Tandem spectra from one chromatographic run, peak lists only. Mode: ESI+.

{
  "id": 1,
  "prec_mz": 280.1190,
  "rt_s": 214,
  "peak_mz": [125.0913, 147.1205, 151.0370, 161.0998, 166.0463, 178.0515, 179.0557, 191.0416, 192.0690, 193.0906, 195.0631, 234.1136, 235.1129, 251.1152],
  "rel_int": [6, 8, 8, 8, 7, 100, 7, 7, 36, 8, 6, 29, 15, 6]
}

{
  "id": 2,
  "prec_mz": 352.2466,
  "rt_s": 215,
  "peak_mz": [100.1166, 114.1319, 115.1289, 120.0844, 128.1107, 156.1064, 175.1234, 185.1054, 202.1093, 233.0698, 233.1648, 261.1576, 285.1986, 288.0683],
  "rel_int": [24, 100, 8, 32, 6, 7, 16, 16, 6, 14, 23, 14, 8, 6]
}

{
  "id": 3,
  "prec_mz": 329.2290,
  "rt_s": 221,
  "peak_mz": [104.1095, 123.1227, 124.0541, 145.0599, 154.0607, 159.0665, 170.9884, 171.0043, 197.1084, 199.1107, 202.1100, 216.1235, 291.0349, 329.2292],
  "rel_int": [6, 6, 6, 5, 5, 10, 6, 5, 5, 4, 30, 5, 5, 100]
}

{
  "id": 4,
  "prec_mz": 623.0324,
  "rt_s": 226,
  "peak_mz": [289.9436, 331.9550, 351.9577, 393.9696, 413.9765, 415.9706, 455.9861, 457.9830, 475.9936, 477.9897, 540.0060, 541.0105, 558.0167, 623.0325],
  "rel_int": [8, 13, 8, 22, 17, 14, 22, 6, 23, 41, 100, 12, 36, 97]
}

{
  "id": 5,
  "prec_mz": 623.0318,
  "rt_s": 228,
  "peak_mz": [331.9536, 351.9592, 353.9573, 393.9698, 413.9769, 415.9719, 455.9872, 457.9826, 475.9930, 477.9897, 540.0064, 541.0077, 558.0182, 623.0330],
  "rel_int": [12, 8, 5, 21, 12, 15, 21, 5, 20, 39, 100, 12, 32, 100]
}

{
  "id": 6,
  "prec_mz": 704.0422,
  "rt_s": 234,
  "peak_mz": [130.1143, 203.0557, 207.9873, 259.0344, 265.0579, 360.8553, 430.9964, 440.9619, 578.0135, 602.0248, 644.0074, 645.0268, 702.3798],
  "rel_int": [7, 6, 7, 7, 6, 7, 5, 5, 6, 13, 100, 10, 6]
}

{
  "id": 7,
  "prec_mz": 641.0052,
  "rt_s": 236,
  "peak_mz": [144.9982, 162.0531, 294.9373, 500.9974, 520.0080, 539.9661, 540.0092, 562.0085, 602.0249, 602.9326, 603.0295, 622.0376, 631.4713, 641.0013],
  "rel_int": [5, 4, 4, 4, 5, 4, 11, 5, 100, 4, 15, 5, 6, 26]
}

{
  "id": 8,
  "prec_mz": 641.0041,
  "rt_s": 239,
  "peak_mz": [120.0846, 184.0405, 213.1175, 231.0796, 235.0913, 246.9263, 342.1711, 367.4168, 372.9516, 525.1630, 563.9653, 602.0286, 603.0123, 640.9963],
  "rel_int": [7, 6, 6, 8, 6, 7, 7, 7, 6, 7, 8, 100, 8, 12]
}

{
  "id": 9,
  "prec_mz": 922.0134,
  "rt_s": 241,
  "peak_mz": [145.0490, 233.0455, 244.0203, 297.1846, 343.2364, 354.8737, 425.1753, 450.8718, 546.9023, 622.0228, 644.0161, 922.0085],
  "rel_int": [7, 7, 6, 5, 5, 5, 6, 7, 5, 7, 5, 100]
}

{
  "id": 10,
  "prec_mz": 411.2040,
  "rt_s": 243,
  "peak_mz": [223.0742, 225.0855, 231.0941, 243.0905, 244.0917, 261.1011, 262.1067, 263.1021, 284.1224, 411.2011],
  "rel_int": [4, 10, 4, 24, 3, 100, 13, 4, 5, 5]
}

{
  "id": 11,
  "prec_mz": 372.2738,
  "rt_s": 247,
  "peak_mz": [95.0912, 109.1063, 123.1199, 144.1063, 165.1662, 166.1682, 183.1494, 183.1770, 184.1801, 185.1180, 195.1758, 229.1776, 297.2037, 372.2734],
  "rel_int": [33, 45, 17, 33, 71, 13, 7, 100, 16, 8, 11, 10, 19, 49]
}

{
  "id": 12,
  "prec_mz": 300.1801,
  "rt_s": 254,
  "peak_mz": [102.0945, 109.1085, 123.1189, 141.1306, 183.0690, 189.0831, 202.1119, 207.0941, 219.0939, 225.0780, 243.0950, 261.0997, 262.1086, 279.1122],
  "rel_int": [13, 15, 13, 34, 14, 23, 26, 45, 14, 18, 19, 100, 25, 23]
}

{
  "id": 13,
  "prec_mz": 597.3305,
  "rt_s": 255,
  "peak_mz": [225.0832, 243.0910, 261.1016, 262.1053, 279.1124, 411.2049, 412.2089, 429.2171, 430.2177],
  "rel_int": [4, 17, 100, 12, 9, 49, 10, 17, 4]
}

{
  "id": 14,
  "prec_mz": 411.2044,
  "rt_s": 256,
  "peak_mz": [189.0811, 201.0820, 207.0907, 219.0913, 225.0827, 243.0907, 261.1019, 262.1038, 279.1118],
  "rel_int": [5, 4, 11, 9, 7, 25, 100, 8, 7]
}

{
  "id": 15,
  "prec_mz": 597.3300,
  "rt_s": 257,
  "peak_mz": [146.0121, 225.0863, 231.0842, 243.0918, 261.1017, 262.1074, 263.0959, 279.1080, 298.1954, 411.2056, 412.2028, 429.2109],
  "rel_int": [7, 4, 4, 14, 100, 12, 5, 5, 3, 26, 8, 8]
}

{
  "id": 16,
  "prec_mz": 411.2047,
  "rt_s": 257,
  "peak_mz": [145.0534, 186.0193, 189.0796, 201.0793, 207.0890, 225.0835, 242.9292, 243.0925, 260.0851, 261.0988, 262.0700, 262.1003, 279.1122, 307.0379],
  "rel_int": [6, 5, 9, 9, 21, 12, 8, 21, 6, 100, 5, 9, 15, 5]
}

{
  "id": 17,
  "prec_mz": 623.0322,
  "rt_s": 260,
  "peak_mz": [289.9423, 331.9540, 351.9594, 393.9693, 413.9763, 415.9722, 455.9860, 457.9805, 475.9915, 477.9876, 540.0049, 541.0076, 558.0154, 623.0316],
  "rel_int": [6, 11, 8, 21, 14, 14, 16, 6, 24, 37, 97, 13, 30, 100]
}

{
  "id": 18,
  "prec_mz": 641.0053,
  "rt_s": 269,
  "peak_mz": [223.0610, 234.1172, 276.0574, 290.9891, 383.1704, 453.1888, 457.1574, 503.1756, 516.9961, 518.0182, 540.0115, 602.0206, 603.0256, 605.1715],
  "rel_int": [10, 10, 9, 9, 11, 11, 12, 10, 11, 11, 12, 100, 13, 10]
}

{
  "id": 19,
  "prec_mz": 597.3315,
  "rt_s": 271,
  "peak_mz": [225.0782, 235.1224, 243.0899, 261.1011, 262.1059, 279.1124, 284.1160, 411.2053, 412.2075, 429.2156, 430.2158],
  "rel_int": [6, 5, 14, 100, 9, 43, 5, 29, 10, 30, 6]
}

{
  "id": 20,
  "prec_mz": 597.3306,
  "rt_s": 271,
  "peak_mz": [217.1088, 225.0804, 243.0919, 261.1016, 262.1039, 279.0734, 279.1098, 280.1157, 411.2027, 412.2056, 429.2156, 430.2179],
  "rel_int": [4, 8, 11, 100, 7, 4, 46, 6, 43, 7, 33, 3]
}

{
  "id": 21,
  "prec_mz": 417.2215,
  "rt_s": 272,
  "peak_mz": [123.0843, 191.1791, 203.0720, 209.1913, 227.2023, 231.0995, 232.1021, 241.0101, 261.1020, 303.1923, 311.2226, 312.2218, 325.1015, 401.2436],
  "rel_int": [5, 12, 5, 8, 8, 100, 6, 5, 7, 5, 13, 7, 7, 5]
}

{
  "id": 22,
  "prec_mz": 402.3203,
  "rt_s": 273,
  "peak_mz": [95.0902, 109.1074, 111.0859, 135.1219, 144.1053, 149.1340, 171.0682, 205.1971, 223.2062, 224.2081, 255.1580, 325.2365, 326.2400, 402.3178],
  "rel_int": [3, 4, 3, 4, 18, 6, 3, 13, 22, 4, 3, 53, 7, 100]
}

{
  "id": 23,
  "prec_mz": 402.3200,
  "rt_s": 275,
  "peak_mz": [97.1085, 111.0826, 111.1196, 121.1062, 144.1061, 145.1064, 171.0705, 202.1090, 205.1993, 223.2077, 224.2120, 325.2357, 326.2391, 402.3224],
  "rel_int": [4, 2, 3, 3, 16, 3, 3, 3, 15, 17, 3, 40, 3, 100]
}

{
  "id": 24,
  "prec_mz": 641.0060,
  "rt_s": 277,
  "peak_mz": [132.9970, 247.0299, 309.1677, 331.0876, 337.2147, 412.8640, 538.0410, 542.0151, 547.2292, 582.0215, 602.0224, 603.0211, 637.9799, 641.0068],
  "rel_int": [8, 8, 8, 7, 9, 7, 8, 7, 7, 11, 100, 15, 7, 21]
}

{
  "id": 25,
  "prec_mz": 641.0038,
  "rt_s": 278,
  "peak_mz": [279.1991, 280.1865, 311.0988, 340.1915, 358.9836, 418.2493, 563.0200, 582.0056, 583.0158, 602.0206, 602.1169, 603.0089, 603.0490, 603.9697],
  "rel_int": [7, 6, 7, 7, 6, 6, 6, 7, 6, 100, 6, 9, 9, 8]
}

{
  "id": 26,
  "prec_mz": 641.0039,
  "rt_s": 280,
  "peak_mz": [135.9959, 198.8614, 275.2014, 279.1111, 314.9619, 381.1707, 389.1768, 393.9706, 540.0212, 582.0336, 602.0198, 603.0255, 637.9729, 641.0035],
  "rel_int": [13, 13, 13, 19, 12, 12, 15, 18, 16, 19, 100, 20, 18, 48]
}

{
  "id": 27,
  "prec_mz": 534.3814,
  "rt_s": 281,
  "peak_mz": [185.1660, 199.1817, 213.1614, 214.1819, 224.1597, 242.1739, 243.1855, 253.1665, 341.2472, 342.2497, 345.2509, 366.2455, 486.3213, 501.3560],
  "rel_int": [19, 11, 28, 49, 9, 100, 17, 16, 33, 9, 9, 10, 9, 13]
}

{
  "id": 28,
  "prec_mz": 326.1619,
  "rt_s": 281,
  "peak_mz": [158.0539, 159.0352, 181.0862, 187.1561, 190.1186, 221.1132, 242.1075, 243.0905, 244.1026, 245.0894, 252.0883, 254.0869, 307.0598, 326.1600],
  "rel_int": [14, 26, 7, 9, 7, 7, 73, 75, 28, 17, 29, 14, 7, 100]
}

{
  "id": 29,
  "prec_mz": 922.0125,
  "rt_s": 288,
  "peak_mz": [127.0445, 190.9506, 229.1181, 238.1650, 298.2032, 305.1716, 313.2286, 386.7786, 546.8436, 558.2946, 572.9385, 623.8521, 791.1348, 922.0082],
  "rel_int": [6, 5, 6, 5, 6, 27, 5, 5, 5, 8, 5, 5, 7, 100]
}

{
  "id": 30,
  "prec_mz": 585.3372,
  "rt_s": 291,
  "peak_mz": [102.0940, 115.0439, 123.1216, 145.0459, 202.1089, 216.1255, 217.1290, 242.1403, 324.2162, 325.2122, 331.1896, 371.2185, 372.2146, 585.3376],
  "rel_int": [8, 19, 35, 9, 49, 100, 11, 10, 27, 12, 10, 83, 21, 22]
}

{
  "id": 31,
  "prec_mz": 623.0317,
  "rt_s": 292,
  "peak_mz": [289.9420, 331.9536, 351.9588, 393.9703, 413.9770, 415.9710, 455.9867, 457.9854, 475.9933, 477.9885, 540.0057, 541.0081, 558.0162, 623.0314],
  "rel_int": [6, 12, 9, 23, 15, 17, 21, 7, 24, 41, 100, 13, 34, 97]
}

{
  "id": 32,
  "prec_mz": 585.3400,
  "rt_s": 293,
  "peak_mz": [111.0483, 123.1190, 159.0704, 160.0672, 202.1091, 216.1241, 217.1246, 242.1389, 324.2128, 371.2266, 427.3691, 455.9850, 496.9984, 558.0179],
  "rel_int": [4, 16, 10, 3, 7, 100, 6, 8, 5, 10, 4, 4, 4, 6]
}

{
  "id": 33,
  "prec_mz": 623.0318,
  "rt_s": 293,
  "peak_mz": [289.9429, 331.9549, 351.9601, 393.9707, 413.9760, 415.9732, 455.9873, 457.9815, 475.9944, 477.9891, 540.0065, 541.0099, 558.0165, 623.0321],
  "rel_int": [6, 13, 10, 23, 13, 14, 19, 7, 22, 41, 100, 13, 33, 91]
}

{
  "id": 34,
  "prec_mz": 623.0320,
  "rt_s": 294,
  "peak_mz": [289.9434, 331.9541, 351.9602, 393.9704, 413.9765, 415.9708, 455.9863, 457.9821, 475.9932, 477.9884, 540.0058, 541.0086, 558.0167, 623.0328],
  "rel_int": [7, 13, 9, 23, 15, 15, 20, 7, 25, 40, 100, 12, 35, 96]
}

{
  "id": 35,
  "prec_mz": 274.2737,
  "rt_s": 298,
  "peak_mz": [106.0937, 109.1072, 145.0753, 159.0975, 202.1093, 219.1351, 224.9907, 256.2575, 257.2672, 274.2719],
  "rel_int": [10, 7, 11, 6, 6, 6, 5, 14, 6, 100]
}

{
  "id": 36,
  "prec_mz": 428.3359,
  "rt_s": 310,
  "peak_mz": [95.0897, 103.0565, 107.0884, 109.1052, 123.1209, 133.0690, 137.1378, 144.1062, 151.1548, 165.1621, 221.2272, 239.2399, 267.2338, 428.3371],
  "rel_int": [15, 7, 10, 32, 6, 100, 12, 9, 8, 8, 30, 25, 7, 58]
}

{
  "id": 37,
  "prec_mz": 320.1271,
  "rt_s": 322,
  "peak_mz": [95.0558, 103.0111, 121.0325, 149.0625, 150.0671, 167.0713, 168.0726, 233.1492, 241.0379, 245.0687, 259.0492, 287.0809, 297.0927, 315.1108],
  "rel_int": [6, 10, 65, 100, 22, 16, 7, 5, 10, 5, 65, 10, 6, 29]
}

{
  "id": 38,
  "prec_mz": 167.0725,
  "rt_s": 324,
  "peak_mz": [95.0551, 96.0599, 111.0501, 121.0118, 121.0332, 122.0378, 123.0403, 124.0906, 140.0567, 149.0596, 167.0717],
  "rel_int": [58, 4, 10, 5, 100, 6, 6, 4, 4, 11, 7]
}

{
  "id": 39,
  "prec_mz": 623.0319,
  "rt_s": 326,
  "peak_mz": [289.9435, 331.9523, 351.9589, 393.9702, 413.9769, 415.9716, 455.9846, 457.9801, 475.9919, 477.9892, 540.0048, 541.0089, 558.0153, 623.0322],
  "rel_int": [7, 14, 10, 22, 16, 14, 22, 6, 24, 41, 100, 12, 36, 96]
}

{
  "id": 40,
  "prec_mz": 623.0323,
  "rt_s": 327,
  "peak_mz": [289.9426, 331.9527, 351.9604, 393.9705, 413.9772, 415.9718, 455.9877, 457.9835, 475.9931, 477.9892, 540.0061, 541.0080, 558.0164, 623.0329],
  "rel_int": [7, 12, 8, 23, 18, 15, 21, 6, 28, 39, 100, 12, 34, 91]
}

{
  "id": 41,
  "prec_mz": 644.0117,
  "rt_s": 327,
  "peak_mz": [137.0220, 201.1648, 283.0165, 284.0182, 286.9922, 331.1859, 361.2748, 362.2723, 461.2029, 602.0273, 603.0081, 641.2651, 642.2769, 644.0176],
  "rel_int": [8, 8, 100, 12, 80, 14, 12, 9, 10, 22, 10, 22, 8, 31]
}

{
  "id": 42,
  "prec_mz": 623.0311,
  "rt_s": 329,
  "peak_mz": [283.0181, 331.9503, 351.9583, 393.9692, 413.9756, 415.9699, 455.9864, 457.9843, 475.9929, 477.9882, 540.0054, 541.0070, 558.0155, 623.0316],
  "rel_int": [20, 12, 8, 23, 15, 13, 20, 6, 21, 38, 96, 11, 31, 100]
}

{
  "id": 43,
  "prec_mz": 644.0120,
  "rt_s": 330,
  "peak_mz": [124.9407, 142.9514, 268.9762, 283.0229, 286.9918, 288.0004, 305.0044, 361.2788, 461.1962, 602.0378, 641.2629, 642.2288, 642.2782, 644.0023],
  "rel_int": [4, 4, 6, 6, 100, 7, 13, 4, 4, 5, 17, 4, 7, 14]
}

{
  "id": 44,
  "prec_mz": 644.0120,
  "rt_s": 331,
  "peak_mz": [241.1996, 254.1727, 283.0172, 286.9926, 287.9937, 299.0203, 305.0052, 389.1465, 412.1588, 445.0076, 602.0300, 641.2744, 642.2616, 644.0156],
  "rel_int": [6, 7, 23, 100, 18, 6, 13, 6, 6, 6, 8, 6, 7, 26]
}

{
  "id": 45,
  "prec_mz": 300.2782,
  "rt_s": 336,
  "peak_mz": [99.0478, 100.0811, 140.1490, 141.1471, 159.1005, 167.0769, 195.1344, 209.1517, 235.1736, 239.2474, 275.2029, 282.3112, 283.3182, 298.3077],
  "rel_int": [9, 7, 100, 17, 9, 7, 8, 19, 14, 8, 10, 12, 18, 18]
}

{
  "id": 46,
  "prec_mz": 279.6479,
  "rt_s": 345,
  "peak_mz": [104.1117, 112.9974, 125.0039, 149.0111, 162.9496, 165.0568, 172.9525, 181.0269, 184.0750, 185.0816, 216.9760, 228.9768, 240.1009, 241.1102],
  "rel_int": [10, 7, 27, 6, 6, 6, 7, 18, 100, 9, 21, 10, 63, 8]
}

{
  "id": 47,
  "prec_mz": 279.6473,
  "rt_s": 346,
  "peak_mz": [125.0022, 149.0123, 162.9479, 181.0253, 184.0771, 190.9652, 198.0112, 210.9676, 216.9726, 228.9767, 240.1003, 241.1060, 246.9936, 277.2150],
  "rel_int": [28, 18, 13, 42, 66, 63, 13, 17, 24, 60, 100, 13, 16, 13]
}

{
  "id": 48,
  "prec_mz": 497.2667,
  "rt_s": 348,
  "peak_mz": [120.9676, 176.9979, 184.0746, 195.0060, 337.2709, 377.2659, 439.2204, 457.2311, 458.2321, 473.1963, 474.1894],
  "rel_int": [3, 5, 5, 9, 24, 4, 14, 100, 4, 16, 5]
}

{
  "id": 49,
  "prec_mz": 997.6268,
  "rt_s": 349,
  "peak_mz": [104.1124, 184.0747, 185.0802, 483.2440, 502.3278, 503.3261, 520.3375, 521.3381, 522.3450, 542.3362],
  "rel_int": [17, 44, 4, 3, 4, 4, 100, 26, 6, 5]
}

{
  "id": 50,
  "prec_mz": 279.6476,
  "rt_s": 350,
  "peak_mz": [104.1124, 125.0023, 131.0049, 149.0225, 184.0764, 185.0822, 190.9613, 210.9714, 216.9816, 228.9767, 240.0984, 246.9911, 257.0982, 258.0367],
  "rel_int": [23, 7, 8, 26, 100, 8, 10, 9, 25, 27, 13, 12, 7, 8]
}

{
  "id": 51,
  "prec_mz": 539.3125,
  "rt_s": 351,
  "peak_mz": [95.0892, 104.1124, 146.9850, 184.0763, 337.2711, 473.2003, 483.2452, 484.2497, 502.3317, 536.6077],
  "rel_int": [4, 35, 25, 5, 19, 5, 100, 14, 4, 6]
}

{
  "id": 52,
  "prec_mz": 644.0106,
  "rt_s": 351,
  "peak_mz": [135.1185, 188.0946, 206.1051, 220.0369, 265.2512, 268.0574, 339.2893, 340.2935, 341.2951, 644.0156],
  "rel_int": [4, 5, 4, 14, 5, 4, 100, 26, 6, 4]
}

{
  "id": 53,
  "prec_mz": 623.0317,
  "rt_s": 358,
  "peak_mz": [289.9451, 331.9525, 351.9597, 393.9702, 413.9753, 415.9718, 455.9866, 457.9808, 475.9928, 477.9876, 540.0059, 541.0089, 558.0174, 623.0312],
  "rel_int": [7, 9, 8, 23, 13, 14, 17, 6, 19, 36, 100, 11, 31, 84]
}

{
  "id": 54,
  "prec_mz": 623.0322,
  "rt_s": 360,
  "peak_mz": [289.9440, 331.9525, 351.9598, 393.9697, 395.9633, 413.9770, 415.9728, 455.9873, 475.9918, 477.9876, 540.0057, 541.0057, 558.0145, 623.0316],
  "rel_int": [7, 12, 7, 18, 6, 15, 15, 21, 22, 37, 100, 10, 35, 89]
}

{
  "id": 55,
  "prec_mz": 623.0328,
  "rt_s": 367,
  "peak_mz": [289.9428, 331.9532, 351.9601, 353.9533, 393.9683, 413.9778, 415.9704, 455.9856, 475.9922, 477.9884, 540.0053, 541.0059, 558.0159, 623.0322],
  "rel_int": [8, 9, 7, 6, 22, 14, 12, 20, 22, 40, 100, 11, 35, 93]
}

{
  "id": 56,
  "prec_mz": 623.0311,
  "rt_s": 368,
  "peak_mz": [289.9427, 331.9551, 351.9611, 393.9705, 413.9775, 415.9730, 455.9875, 457.9853, 475.9933, 477.9887, 540.0046, 541.0086, 558.0158, 623.0325],
  "rel_int": [7, 10, 8, 19, 16, 14, 20, 6, 20, 42, 96, 13, 32, 100]
}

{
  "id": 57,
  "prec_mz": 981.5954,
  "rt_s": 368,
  "peak_mz": [104.1091, 184.0750, 188.1102, 242.1441, 441.2349, 459.2464, 460.2536, 485.2549, 486.2649, 502.2957, 503.2972, 522.3642, 544.3376, 545.3519],
  "rel_int": [7, 24, 7, 7, 22, 91, 23, 23, 12, 100, 22, 12, 46, 15]
}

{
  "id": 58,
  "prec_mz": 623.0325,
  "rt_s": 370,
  "peak_mz": [289.9465, 331.9546, 351.9601, 353.9546, 393.9692, 413.9756, 415.9707, 455.9863, 475.9940, 477.9868, 540.0055, 541.0107, 558.0158, 623.0319],
  "rel_int": [6, 14, 8, 6, 24, 15, 13, 20, 21, 38, 95, 11, 33, 100]
}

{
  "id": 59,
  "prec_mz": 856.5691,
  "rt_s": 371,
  "peak_mz": [104.1126, 146.9845, 339.2907, 485.2629, 486.2711, 544.3362, 545.3405, 546.3340],
  "rel_int": [32, 9, 4, 86, 17, 100, 30, 6]
}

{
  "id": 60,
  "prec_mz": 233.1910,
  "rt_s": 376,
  "peak_mz": [107.0539, 108.0574, 121.0689, 135.0837, 136.0900, 149.0998, 163.1152],
  "rel_int": [100, 7, 8, 39, 5, 5, 12]
}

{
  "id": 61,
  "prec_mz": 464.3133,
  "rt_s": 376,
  "peak_mz": [98.9915, 292.2987, 293.3028, 310.3096, 311.3146, 390.2800, 464.3109],
  "rel_int": [5, 100, 21, 26, 5, 5, 4]
}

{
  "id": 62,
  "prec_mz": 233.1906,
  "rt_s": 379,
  "peak_mz": [103.0613, 107.0537, 108.0591, 121.0675, 135.0827, 136.0888, 149.1002, 163.1140, 164.1235],
  "rel_int": [3, 100, 8, 13, 41, 7, 8, 8, 5]
}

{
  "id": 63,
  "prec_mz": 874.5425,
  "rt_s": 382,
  "peak_mz": [296.1995, 300.1563, 327.2053, 381.2457, 413.2347, 498.2896, 499.2923, 509.3157, 608.3770, 612.4095, 613.4147, 725.4231, 726.4283, 839.5425],
  "rel_int": [28, 40, 25, 34, 64, 100, 29, 20, 24, 47, 24, 52, 20, 26]
}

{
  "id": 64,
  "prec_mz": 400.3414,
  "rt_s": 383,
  "peak_mz": [116.9583, 133.9738, 144.1058, 145.0956, 151.9881, 162.1155, 239.2375, 251.0875, 283.2635, 289.1964, 341.2670, 342.2656, 398.2409, 400.3381],
  "rel_int": [4, 6, 28, 5, 6, 5, 13, 4, 12, 4, 43, 5, 8, 100]
}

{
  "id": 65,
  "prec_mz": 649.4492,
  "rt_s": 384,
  "peak_mz": [121.1068, 161.1383, 163.0073, 179.1259, 184.0716, 198.0457, 209.1239, 463.2311, 472.2906, 481.2718, 505.2411, 559.2271, 646.4581, 649.4510],
  "rel_int": [1, 1, 1, 1, 2, 1, 1, 1, 1, 1, 1, 1, 1, 100]
}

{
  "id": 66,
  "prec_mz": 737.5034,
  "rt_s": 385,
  "peak_mz": [122.1125, 133.0922, 156.0724, 248.0570, 262.1863, 269.1217, 341.2734, 376.2126, 530.7958, 549.3477, 600.4965, 693.4850, 735.4968, 737.5042],
  "rel_int": [1, 2, 1, 1, 1, 1, 1, 2, 1, 1, 2, 1, 2, 100]
}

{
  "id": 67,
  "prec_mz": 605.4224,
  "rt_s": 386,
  "peak_mz": [164.9322, 187.0522, 215.1767, 216.1740, 218.0854, 256.1295, 297.2388, 318.2278, 437.2352, 441.0985, 483.3087, 504.2899, 505.2596, 605.4233],
  "rel_int": [1, 1, 1, 1, 1, 2, 1, 1, 1, 1, 1, 1, 1, 100]
}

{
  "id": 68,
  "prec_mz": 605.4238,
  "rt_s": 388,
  "peak_mz": [107.9710, 109.1010, 118.1256, 146.9837, 184.0750, 271.1303, 285.2844, 293.0939, 341.3177, 366.2132, 485.2578, 546.3455, 603.5687, 605.4207],
  "rel_int": [5, 5, 7, 6, 9, 12, 11, 7, 5, 5, 10, 5, 5, 100]
}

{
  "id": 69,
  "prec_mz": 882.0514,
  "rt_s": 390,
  "peak_mz": [296.1934, 300.1552, 327.2049, 381.2435, 413.2410, 414.2422, 498.3011, 512.3089, 513.3069, 608.3736, 612.4111, 725.4296, 739.4453, 839.5449],
  "rel_int": [24, 51, 19, 27, 74, 20, 26, 100, 30, 21, 46, 21, 31, 19]
}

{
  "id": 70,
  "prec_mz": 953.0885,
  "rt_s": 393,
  "peak_mz": [282.1828, 355.1966, 440.2517, 441.2567, 523.3314, 546.3444, 651.3853, 653.3571, 738.4142, 739.4167, 768.5024, 769.5043, 770.5089, 851.4979],
  "rel_int": [21, 37, 48, 11, 10, 10, 13, 15, 53, 14, 100, 47, 12, 26]
}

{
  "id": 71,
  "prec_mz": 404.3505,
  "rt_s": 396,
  "peak_mz": [103.0577, 131.0545, 137.0629, 145.0679, 149.0634, 150.0656, 151.0787, 161.1000, 163.0522, 163.0776, 177.0927, 184.0721, 387.3226, 404.3494],
  "rel_int": [10, 15, 11, 8, 100, 10, 47, 6, 6, 58, 20, 6, 10, 44]
}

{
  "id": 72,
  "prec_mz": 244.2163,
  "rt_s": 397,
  "peak_mz": [107.0555, 124.0920, 135.0833, 147.0879, 148.0881, 149.0992, 161.0920, 163.1135, 174.1065, 176.0662, 189.1176, 201.0121],
  "rel_int": [62, 30, 100, 9, 6, 8, 4, 81, 5, 5, 4, 5]
}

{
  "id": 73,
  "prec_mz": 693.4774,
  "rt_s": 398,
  "peak_mz": [131.0773, 133.0915, 133.1070, 137.0298, 184.0758, 367.1989, 450.3292, 463.1196, 463.2478, 509.4294, 513.2952, 570.2802, 592.9467, 693.4783],
  "rel_int": [2, 1, 2, 1, 21, 1, 1, 1, 2, 1, 1, 1, 1, 100]
}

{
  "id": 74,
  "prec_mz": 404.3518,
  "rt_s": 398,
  "peak_mz": [131.0518, 132.0557, 137.0638, 145.0667, 149.0631, 150.0683, 151.0792, 159.0863, 163.0748, 177.0962, 337.2027, 387.3211, 402.3340, 404.3477],
  "rel_int": [10, 8, 18, 17, 100, 10, 57, 15, 32, 32, 7, 15, 7, 28]
}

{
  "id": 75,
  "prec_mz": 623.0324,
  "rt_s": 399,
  "peak_mz": [289.9429, 331.9522, 351.9599, 393.9706, 413.9770, 415.9710, 455.9876, 457.9876, 475.9954, 477.9886, 540.0070, 541.0110, 558.0164, 623.0327],
  "rel_int": [11, 15, 8, 23, 16, 16, 19, 6, 21, 38, 100, 12, 34, 93]
}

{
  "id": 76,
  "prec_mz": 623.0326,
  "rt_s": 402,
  "peak_mz": [289.9440, 331.9535, 351.9580, 353.9567, 393.9704, 413.9756, 415.9722, 455.9858, 475.9944, 477.9881, 540.0065, 541.0071, 558.0159, 623.0320],
  "rel_int": [7, 11, 8, 5, 20, 14, 13, 18, 21, 36, 100, 11, 33, 91]
}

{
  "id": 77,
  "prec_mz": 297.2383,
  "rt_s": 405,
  "peak_mz": [107.0895, 109.1044, 121.1086, 122.1155, 162.0562, 177.1699, 202.1132, 209.1526, 216.1002, 236.1662, 238.2504, 275.1942],
  "rel_int": [75, 66, 41, 50, 44, 51, 56, 69, 47, 47, 100, 40]
}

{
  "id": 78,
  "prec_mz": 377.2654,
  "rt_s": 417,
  "peak_mz": [107.0594, 129.0689, 149.1321, 157.1047, 159.1195, 160.1252, 175.0316, 183.1107, 197.1279, 203.0934, 211.1486, 258.1558, 302.1998, 324.2136],
  "rel_int": [8, 7, 15, 100, 25, 10, 7, 7, 8, 6, 11, 7, 6, 7]
}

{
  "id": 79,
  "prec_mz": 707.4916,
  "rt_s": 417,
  "peak_mz": [184.0770, 185.0789, 190.0907, 227.1298, 267.1863, 284.3302, 339.2850, 350.3130, 353.2323, 377.2580, 439.2563, 512.3298, 519.2570, 707.4918],
  "rel_int": [3, 1, 1, 1, 1, 2, 1, 1, 1, 1, 1, 1, 1, 100]
}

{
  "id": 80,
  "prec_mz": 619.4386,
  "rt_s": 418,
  "peak_mz": [289.9432, 331.9513, 333.9487, 351.9592, 393.9686, 413.9747, 415.9711, 455.9845, 475.9914, 477.9889, 540.0047, 541.0082, 558.0158, 619.4379],
  "rel_int": [2, 4, 2, 3, 7, 5, 5, 6, 7, 13, 34, 3, 10, 100]
}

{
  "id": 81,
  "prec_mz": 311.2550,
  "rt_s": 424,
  "peak_mz": [137.0995, 188.1156, 202.1119, 211.0942, 218.8637, 246.9073, 272.2888, 294.0944, 296.3412, 303.2024, 311.2563],
  "rel_int": [3, 4, 3, 3, 3, 3, 3, 4, 3, 3, 100]
}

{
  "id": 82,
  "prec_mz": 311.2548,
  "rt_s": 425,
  "peak_mz": [95.0911, 111.0491, 131.0820, 149.0327, 159.1168, 171.1120, 183.0764, 185.1497, 218.9854, 225.1600, 296.3271, 307.1508, 309.3129, 311.2552],
  "rel_int": [6, 5, 4, 4, 5, 5, 4, 5, 5, 4, 4, 4, 4, 100]
}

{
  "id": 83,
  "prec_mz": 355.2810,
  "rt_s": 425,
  "peak_mz": [97.1074, 100.1202, 107.0595, 109.1051, 121.0704, 153.1226, 189.1341, 245.1527, 282.3126, 296.3257, 335.1894, 338.3757, 339.3798, 355.2803],
  "rel_int": [3, 5, 2, 2, 3, 2, 2, 2, 4, 3, 2, 60, 21, 100]
}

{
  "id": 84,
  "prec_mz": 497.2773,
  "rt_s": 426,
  "peak_mz": [105.0420, 184.0751, 231.0965, 240.2893, 269.2857, 303.1661, 315.1891, 340.3217, 385.1595, 408.2799, 441.2121, 442.2242, 494.5657, 497.2765],
  "rel_int": [7, 38, 5, 5, 5, 6, 5, 9, 12, 5, 22, 12, 8, 100]
}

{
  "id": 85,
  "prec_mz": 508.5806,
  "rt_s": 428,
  "peak_mz": [135.0750, 184.0765, 223.0967, 225.0429, 253.0401, 254.2952, 256.3069, 284.3330, 308.3474, 333.9883, 340.3287, 350.2838, 429.9897, 508.5818],
  "rel_int": [3, 4, 2, 2, 3, 2, 2, 5, 3, 3, 2, 2, 2, 100]
}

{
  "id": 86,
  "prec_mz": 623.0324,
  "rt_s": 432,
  "peak_mz": [289.9426, 331.9532, 351.9603, 353.9558, 393.9697, 413.9773, 415.9714, 455.9865, 475.9932, 477.9878, 540.0057, 541.0085, 558.0154, 623.0328],
  "rel_int": [9, 13, 10, 8, 23, 14, 15, 22, 27, 43, 100, 14, 31, 94]
}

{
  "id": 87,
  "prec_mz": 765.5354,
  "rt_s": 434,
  "peak_mz": [110.0755, 161.0865, 184.0737, 255.0315, 255.1415, 277.2179, 299.2010, 309.2728, 371.2432, 439.2365, 508.5749, 547.3359, 583.3858, 765.5345],
  "rel_int": [2, 2, 18, 2, 2, 2, 2, 3, 2, 2, 2, 2, 2, 100]
}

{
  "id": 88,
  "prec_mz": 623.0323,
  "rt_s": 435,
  "peak_mz": [289.9445, 331.9546, 351.9572, 393.9696, 413.9774, 415.9696, 455.9862, 457.9833, 475.9924, 477.9890, 540.0062, 541.0082, 558.0155, 623.0322],
  "rel_int": [8, 11, 8, 25, 17, 14, 23, 7, 26, 38, 100, 12, 33, 86]
}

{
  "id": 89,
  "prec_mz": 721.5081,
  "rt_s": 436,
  "peak_mz": [104.1110, 132.0809, 156.0643, 184.0743, 187.0902, 206.1889, 211.0919, 236.1756, 263.2380, 271.0468, 296.1461, 461.2774, 622.4798, 721.5070],
  "rel_int": [4, 4, 4, 28, 4, 4, 3, 3, 5, 4, 4, 3, 4, 100]
}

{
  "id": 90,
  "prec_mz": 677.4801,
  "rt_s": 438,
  "peak_mz": [123.1222, 139.1474, 149.1363, 184.0713, 219.1636, 231.0882, 304.2370, 349.2954, 350.2130, 367.0978, 455.0541, 495.4013, 541.3684, 677.4801],
  "rel_int": [3, 3, 3, 5, 3, 3, 3, 4, 3, 3, 3, 21, 3, 100]
}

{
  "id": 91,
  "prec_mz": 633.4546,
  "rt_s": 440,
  "peak_mz": [125.0751, 130.1125, 140.0791, 184.0834, 203.0650, 269.1855, 270.1858, 332.1334, 343.9097, 347.1027, 353.2668, 354.2742, 481.2967, 633.4573],
  "rel_int": [6, 4, 5, 12, 5, 4, 6, 4, 4, 4, 14, 6, 5, 100]
}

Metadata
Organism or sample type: Trachymyrmex septentrionalis
Acquired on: impact
Study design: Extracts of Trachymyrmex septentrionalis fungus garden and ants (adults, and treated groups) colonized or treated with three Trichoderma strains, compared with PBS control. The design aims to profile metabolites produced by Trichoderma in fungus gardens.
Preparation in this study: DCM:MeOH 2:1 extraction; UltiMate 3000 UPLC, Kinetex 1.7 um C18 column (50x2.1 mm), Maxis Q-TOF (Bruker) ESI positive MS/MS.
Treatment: Trichoderma sp. JKS1884
Extract: dichloromethane-methanol 2:1
Material: ant
Study: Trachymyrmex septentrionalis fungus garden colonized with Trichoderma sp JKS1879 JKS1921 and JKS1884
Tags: Fungus garden, Trichoderma
Repository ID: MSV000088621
